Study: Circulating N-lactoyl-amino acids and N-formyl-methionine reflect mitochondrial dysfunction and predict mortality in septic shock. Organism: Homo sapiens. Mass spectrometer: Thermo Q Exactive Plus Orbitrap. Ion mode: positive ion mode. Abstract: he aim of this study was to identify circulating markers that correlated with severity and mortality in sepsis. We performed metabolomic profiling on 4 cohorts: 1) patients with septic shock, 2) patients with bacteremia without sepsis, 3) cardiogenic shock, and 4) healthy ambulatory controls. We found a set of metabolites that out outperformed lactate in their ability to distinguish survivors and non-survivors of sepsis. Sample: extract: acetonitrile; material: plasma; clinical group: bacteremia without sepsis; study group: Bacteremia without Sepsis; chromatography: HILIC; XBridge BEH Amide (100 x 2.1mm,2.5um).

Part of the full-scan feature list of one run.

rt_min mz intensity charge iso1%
1.58 81.393 6.4e5 - -
1.58 716.522 6.3e5 1 44
1.58 742.537 5.7e5 1 37
1.58 195.088 5.5e5 - -
1.58 193.143 4.4e5 - -
1.58 130.065 4.4e5 - -
1.58 718.536 3.8e5 1 51
1.58 431.315 3.5e5 - -
1.58 84.730 3.4e5 - -
1.58 194.139 3.2e5 - -
1.58 177.112 2.3e5 - -
1.58 720.588 2.1e5 - -
1.58 189.890 1.4e5 - -
1.58 87.734 1.3e5 - -
1.58 796.526 1.3e5 - -
1.60 758.626 1.1e6 - -
1.60 774.563 5.4e5 - -
1.60 159.102 5.2e5 - -
1.60 212.128 4.7e5 - -
1.60 772.618 3.7e5 1 47
1.60 87.622 2.5e5 - -
1.60 143.107 1.7e5 - -
1.60 152.107 1.2e5 - -
1.62 727.574 1.1e6 - -
1.62 276.175 1.0e6 - -
1.62 199.108 9.5e5 - -
1.62 506.360 8.2e5 1 24
1.62 786.659 7.1e5 - -
1.62 201.046 5.0e5 - -
1.62 396.311 3.1e5 - -
1.62 184.067 2.9e5 - -
1.62 815.691 2.3e5 - -
1.62 85.028 1.7e5 - -
1.62 168.102 1.5e5 - -
1.64 572.371 1.2e6 1 35
1.64 816.620 7.4e5 1 39
1.64 372.311 5.9e5 - -
1.64 394.295 5.5e5 - -
1.64 100.076 4.5e5 - -
1.64 552.402 4.5e5 - -
1.64 844.653 4.0e5 1 37
1.64 316.111 3.8e5 - -
1.64 157.083 3.4e5 - -
1.64 818.637 3.2e5 1 44
1.64 197.128 2.7e5 - -
1.64 842.636 2.2e5 - -
1.64 725.558 2.1e5 - -
1.64 137.071 2.0e5 - -
1.64 87.622 1.8e5 - -
1.64 841.625 1.7e5 - -
1.64 564.438 1.4e5 - -
1.64 868.654 1.1e5 - -
1.64 216.159 8.4e4 - -
1.64 283.108 8.0e4 - -
1.66 80.049 8.1e5 - -
1.66 583.255 6.6e5 1 39
1.66 299.139 5.7e5 - -
1.66 466.329 3.8e5 - -
1.66 179.128 3.8e5 - -
1.66 538.386 3.8e5 - -
1.66 86.096 2.6e5 - -
1.66 158.117 2.6e5 - -
1.66 449.117 2.2e5 - -
1.66 104.106 2.1e5 - -
1.66 581.239 1.6e5 - -
1.68 582.424 7.8e5 1 34
1.68 125.000 5.9e5 - -
1.68 566.321 5.0e5 - -
1.68 536.371 3.7e5 - -
1.68 358.295 3.7e5 - -
1.68 602.392 3.5e5 - -
1.68 128.107 2.3e5 - -
1.68 131.090 2.2e5 - -
1.68 112.076 1.9e5 - -
1.68 140.011 8.1e4 - -
1.70 580.409 8.0e5 - -
1.70 345.136 6.9e5 1 26
1.70 356.279 5.2e5 - -
1.70 130.586 1.8e5 - -
1.70 109.101 7.0e4 - -
1.72 508.340 1.1e6 - -
1.72 344.279 1.0e6 1 21
1.72 438.297 4.2e5 - -
1.72 497.373 3.7e5 - -
1.72 528.309 3.7e5 1 50
1.72 478.330 3.6e5 - -
1.72 366.264 2.8e5 - -
1.72 130.082 1.5e5 - -
1.72 71.073 1.5e5 - -
1.72 490.355 1.5e5 - -
1.72 71.072 1.0e5 - -
1.74 104.107 6.7e5 - -
1.74 578.392 6.1e5 1 37
1.74 124.083 4.0e5 - -
1.76 504.308 2.7e5 - -
1.76 989.656 2.7e5 - -
1.76 144.102 2.6e5 - -
1.76 416.316 2.3e5 - -
1.78 184.060 7.2e5 - -
1.78 84.395 1.2e5 - -
1.78 340.173 1.1e5 - -
1.78 495.973 8.6e4 - -
1.78 139.002 7.6e4 - -
1.80 192.105 4.5e5 - -
1.80 112.076 3.7e5 - -
1.80 132.102 2.4e5 - -
1.80 874.785 2.3e5 1 53
1.80 195.113 2.2e5 - -
1.80 428.374 2.1e5 - -
1.80 500.276 2.0e5 - -
1.80 758.625 1.8e5 - -
1.80 265.112 1.6e5 - -
1.80 872.769 1.5e5 1 54
1.80 492.308 1.3e5 - -
1.80 266.123 1.1e5 - -
1.80 141.102 1.1e5 - -
1.80 900.800 1.1e5 - -
1.80 784.641 1.1e5 - -
1.80 898.784 9.4e4 - -
1.80 848.769 9.4e4 - -
1.80 745.592 8.8e4 - -
1.80 157.076 7.7e4 - -
1.80 582.245 7.6e4 - -
1.80 283.108 7.4e4 - -
1.80 733.612 7.0e4 - -
1.80 755.606 6.7e4 - -
1.80 781.620 6.6e4 - -
1.80 90.183 5.6e4 - -
1.80 804.551 5.3e4 - -
1.80 437.148 5.1e4 - -
1.80 136.076 4.9e4 - -
1.80 878.697 4.6e4 - -
1.80 148.039 4.2e4 - -
1.82 426.358 1.0e6 - -
1.82 424.342 8.8e5 - -
1.82 705.581 5.7e5 - -
1.82 249.097 5.0e5 - -
1.82 904.590 4.0e5 1 49
1.82 689.558 3.3e5 - -
1.82 72.081 3.0e5 - -
1.82 627.534 2.4e5 1 44
1.82 78.173 2.3e5 - -
1.82 476.276 2.1e5 - -
1.82 759.634 1.4e5 - -
1.82 157.050 1.3e5 - -
1.82 203.043 1.3e5 - -
1.82 203.055 1.0e5 - -
1.82 185.044 8.8e4 - -
1.82 408.310 8.4e4 - -
1.82 887.564 8.1e4 - -
1.82 203.091 7.7e4 - -
1.82 191.081 7.6e4 - -
1.82 165.070 7.4e4 - -
1.82 845.656 7.1e4 - -
1.82 202.050 6.9e4 - -
1.82 149.071 6.7e4 - -
1.82 168.065 6.5e4 - -
1.82 800.671 6.4e4 - -
1.82 221.092 6.0e4 - -
1.82 369.351 6.0e4 - -
1.82 138.091 5.0e4 - -
1.82 113.071 4.5e4 - -
1.82 95.085 4.2e4 - -
1.84 144.102 8.0e5 1 8
1.84 400.342 7.9e5 1 24
1.84 675.543 7.5e5 1 45
1.84 398.326 5.1e5 - -
1.84 673.527 2.2e5 1 41
1.84 152.071 1.8e5 - -
1.84 169.097 1.3e5 - -
1.84 422.326 8.4e4 - -
1.84 153.127 8.3e4 - -
1.84 880.590 8.1e4 - -
1.84 298.155 7.8e4 - -
1.84 647.511 5.7e4 - -
1.84 842.636 3.8e4 - -
1.86 392.091 6.0e5 1 20
1.86 192.159 2.3e5 - -
1.86 246.068 2.2e5 - -
1.86 452.277 2.1e5 - -
1.86 86.060 2.1e5 - -
1.86 292.169 1.6e5 - -
1.86 372.311 1.6e5 - -
1.86 225.999 1.6e5 - -
1.86 396.311 1.5e5 - -
1.86 540.365 1.4e5 - -
1.86 97.040 1.1e5 - -
1.86 725.556 1.1e5 1 53
1.86 89.071 9.7e4 - -
1.86 187.144 7.7e4 - -
1.86 294.155 7.6e4 - -
1.86 603.534 7.0e4 - -
1.86 132.044 6.0e4 - -
1.86 155.107 5.9e4 - -
1.86 212.074 4.9e4 - -
1.88 370.295 8.2e5 1 23
1.88 126.012 3.2e5 - -
1.88 154.086 2.8e5 - -
1.88 213.098 2.7e5 - -
1.88 172.097 2.4e5 - -
